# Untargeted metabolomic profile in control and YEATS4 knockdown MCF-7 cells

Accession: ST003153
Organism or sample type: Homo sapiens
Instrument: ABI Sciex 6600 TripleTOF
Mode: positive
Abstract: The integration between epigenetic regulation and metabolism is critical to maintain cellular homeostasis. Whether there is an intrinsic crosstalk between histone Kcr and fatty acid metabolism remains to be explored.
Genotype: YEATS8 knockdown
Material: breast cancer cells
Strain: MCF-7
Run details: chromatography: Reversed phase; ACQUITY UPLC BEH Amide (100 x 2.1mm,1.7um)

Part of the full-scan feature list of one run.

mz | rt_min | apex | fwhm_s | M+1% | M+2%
1007.500 | 7.22 | 1.9e3 | 3 | - | -
407.244 | 7.22 | 1.9e3 | 10 | - | -
1038.323 | 7.22 | 1.7e3 | 6 | 105 | -
922.736 | 7.22 | 1.7e3 | 7 | 98 | -
1007.834 | 7.22 | 1.6e3 | 3 | - | -
1037.952 | 7.22 | 1.5e3 | 7 | 146 | -
661.143 | 7.22 | 1.5e3 | 6 | - | -
112.053 | 7.24 | 1.2e4 | 7 | - | -
148.065 | 7.24 | 1.1e4 | 3 | - | -
263.097 | 7.24 | 9.3e3 | 3 | - | -
669.827 | 7.24 | 7.2e3 | 3 | 64 | -
328.087 | 7.24 | 6.6e3 | 3 | - | -
276.166 | 7.24 | 5.8e3 | 4 | - | -
567.336 | 7.24 | 4.7e3 | 5 | 31 | -
680.818 | 7.24 | 4.1e3 | 3 | - | -
339.120 | 7.24 | 2.2e3 | 10 | - | -
299.097 | 7.24 | 2.0e3 | 6 | - | -
384.041 | 7.24 | 1.9e3 | 7 | - | -
400.162 | 7.24 | 1.7e3 | 4 | - | -
828.957 | 7.24 | 1.7e3 | 6 | - | -
424.234 | 7.25 | 8.8e3 | 5 | 44 | -
847.464 | 7.25 | 7.8e3 | 5 | 40 | -
346.055 | 7.25 | 5.7e3 | 9 | - | -
904.392 | 7.25 | 2.8e3 | 3 | - | -
451.259 | 7.25 | 1.5e3 | 3 | - | -
249.081 | 7.26 | 3.8e3 | 4 | - | -
474.759 | 7.28 | 9.9e3 | 5 | 47 | -
677.918 | 7.28 | 5.0e3 | 4 | 63 | -
391.208 | 7.28 | 4.2e3 | 4 | - | -
362.076 | 7.28 | 2.6e3 | 3 | - | -
600.313 | 7.28 | 2.3e3 | 6 | - | -
318.189 | 7.28 | 2.0e3 | 8 | - | -
211.045 | 7.28 | 1.5e3 | 4 | - | -
1057.918 | 7.29 | 7.8e3 | 4 | 160 | -
737.425 | 7.29 | 5.4e3 | 4 | 72 | -
948.517 | 7.29 | 4.4e3 | 6 | 54 | 18
594.297 | 7.29 | 1.9e3 | 4 | - | -
360.154 | 7.31 | 6.5e3 | 3 | 20 | -
1065.245 | 7.31 | 6.3e3 | 4 | 138 | -
1063.593 | 7.31 | 3.8e3 | 4 | 142 | -
